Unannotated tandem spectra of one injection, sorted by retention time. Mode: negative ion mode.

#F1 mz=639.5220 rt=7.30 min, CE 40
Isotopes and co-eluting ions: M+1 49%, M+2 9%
301.8054; 100
168.7339; 24
274.0159; 24
129.5533; 24
97.5186; 22
61.5687; 21
76.0957; 21

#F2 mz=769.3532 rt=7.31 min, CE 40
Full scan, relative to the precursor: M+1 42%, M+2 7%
61.9871; 100
301.8050; 12
78.9581; 6
107.9184; 3
301.2951; 3
164.1228; 2

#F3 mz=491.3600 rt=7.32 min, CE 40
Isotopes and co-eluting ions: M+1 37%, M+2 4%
290.8617; 100
328.7621; 99
300.2538; 90
259.2373; 89
364.1508; 85

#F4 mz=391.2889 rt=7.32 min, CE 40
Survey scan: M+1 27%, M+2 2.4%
59.0125; 100
301.7797; 4

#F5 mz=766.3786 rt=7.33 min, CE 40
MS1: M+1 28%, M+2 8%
59.0125; 100
301.7868; 4
158.2112; 4
173.0244; 3
210.6879; 3
72.2218; 3
61.1371; 3
88.4758; 3

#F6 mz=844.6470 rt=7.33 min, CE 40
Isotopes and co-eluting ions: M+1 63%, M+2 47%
78.9579; 100
301.8097; 86
844.6384; 79
757.5733; 69
301.7677; 52
152.9952; 50
59.0126; 46
367.3603; 44
339.3279; 39
237.2793; 27
86.0190; 26
81.0494; 24
748.1677; 24

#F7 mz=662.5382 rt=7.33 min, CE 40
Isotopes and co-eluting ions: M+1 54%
292.4796; 100
301.7802; 98
165.4389; 96
67.1651; 91
86.1509; 90
92.5419; 90
67.1782; 89
286.9122; 89
87.6903; 81

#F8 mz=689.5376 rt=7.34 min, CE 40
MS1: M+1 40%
301.7946; 100
571.1238; 39
493.7466; 36
150.0039; 35
244.0965; 34
61.9874; 34
185.0538; 33
214.2579; 32
61.9296; 32

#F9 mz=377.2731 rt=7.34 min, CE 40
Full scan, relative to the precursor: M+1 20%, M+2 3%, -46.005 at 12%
301.7874; 100
245.1058; 28
83.1043; 24
149.9156; 23

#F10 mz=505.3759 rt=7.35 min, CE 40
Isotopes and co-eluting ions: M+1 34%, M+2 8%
59.0126; 100
301.8071; 10
445.3524; 7
408.8670; 3
91.8586; 2

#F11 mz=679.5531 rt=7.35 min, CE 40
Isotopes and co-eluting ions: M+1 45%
59.0125; 100
619.5844; 7
301.7982; 6

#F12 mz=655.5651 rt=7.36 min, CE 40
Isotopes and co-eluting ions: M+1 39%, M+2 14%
61.9871; 100
59.0127; 4

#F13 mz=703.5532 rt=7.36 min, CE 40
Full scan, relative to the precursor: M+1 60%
59.0125; 100
301.7849; 17
83.0239; 6
61.9870; 5
375.8282; 4
54.0272; 4
549.4075; 3
593.9215; 3
112.9958; 3

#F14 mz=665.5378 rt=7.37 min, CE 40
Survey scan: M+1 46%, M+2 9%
301.8114; 100
301.7697; 90
619.5854; 78
61.0660; 42
543.4843; 40
262.2657; 39

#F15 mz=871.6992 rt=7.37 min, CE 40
61.9871; 100
78.9578; 43
797.6553; 16
168.0420; 9

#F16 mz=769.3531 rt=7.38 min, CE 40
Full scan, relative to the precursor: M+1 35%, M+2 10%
61.9871; 100
301.7930; 6

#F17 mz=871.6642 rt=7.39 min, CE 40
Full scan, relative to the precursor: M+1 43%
61.9871; 100
78.9579; 49
797.6542; 16
168.0424; 10
811.6710; 5
301.8037; 2

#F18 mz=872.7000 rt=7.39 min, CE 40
61.9871; 100
78.9578; 59
798.6583; 16
168.0421; 12
812.6705; 5
152.9951; 4
367.3598; 4
785.6132; 4

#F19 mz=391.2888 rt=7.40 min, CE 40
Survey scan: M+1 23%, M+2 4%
59.0125; 100
301.7820; 6

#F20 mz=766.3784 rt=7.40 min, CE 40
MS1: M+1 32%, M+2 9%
59.0125; 100
301.7779; 21
301.8190; 10
172.1063; 7
374.7545; 7
163.8390; 6
93.1008; 6

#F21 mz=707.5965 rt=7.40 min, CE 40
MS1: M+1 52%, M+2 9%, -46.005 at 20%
61.9871; 100

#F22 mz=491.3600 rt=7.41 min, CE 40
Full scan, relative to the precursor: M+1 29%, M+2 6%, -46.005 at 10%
301.7868; 100
421.4662; 25
343.0862; 21
118.8409; 20

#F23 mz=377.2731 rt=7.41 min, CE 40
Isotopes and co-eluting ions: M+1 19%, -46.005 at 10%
301.8076; 100
301.7715; 96
302.9796; 53
373.7975; 44
168.8371; 43

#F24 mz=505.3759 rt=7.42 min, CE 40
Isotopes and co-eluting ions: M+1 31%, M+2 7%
59.0125; 100
301.8005; 15
445.3532; 9
294.9802; 3
155.0517; 3
80.8816; 2

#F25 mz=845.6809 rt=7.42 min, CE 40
61.9871; 100
78.9579; 79
785.6548; 36
168.0424; 22
301.7906; 3
785.8124; 3

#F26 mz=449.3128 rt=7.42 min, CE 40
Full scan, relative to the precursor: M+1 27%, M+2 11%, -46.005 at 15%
301.7827; 100
346.1084; 76
156.6155; 73
185.2452; 65
179.8147; 61
63.0996; 61
209.3682; 60
56.6833; 55

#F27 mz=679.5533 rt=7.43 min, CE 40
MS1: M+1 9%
59.0126; 100
619.5892; 12
301.7863; 8
279.0637; 5
574.5997; 5
607.0087; 4
153.8799; 4
264.2547; 4

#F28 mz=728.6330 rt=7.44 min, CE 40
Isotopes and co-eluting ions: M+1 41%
83.0239; 100
301.7869; 14
281.2478; 6
78.9583; 4
553.1953; 3
343.2036; 3
145.1327; 3

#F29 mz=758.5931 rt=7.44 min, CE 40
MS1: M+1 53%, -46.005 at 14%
68.9945; 100
112.9846; 82
301.7865; 8
117.1394; 5
59.0269; 4
94.1254; 4

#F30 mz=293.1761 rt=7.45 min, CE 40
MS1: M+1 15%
221.1544; 100
236.1052; 71
220.1467; 52
193.1590; 40
293.1765; 31
192.1148; 21
136.0881; 19
249.1854; 12
71.0127; 7
205.1224; 6
96.9590; 6
177.0910; 6
145.8281; 2

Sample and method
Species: Homo sapiens
Acquired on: Thermo Q Exactive HF hybrid Orbitrap
Treatment: mock infection (DMEM only)
Time: 4 days
Strain: A549
Material: A549 cells
Data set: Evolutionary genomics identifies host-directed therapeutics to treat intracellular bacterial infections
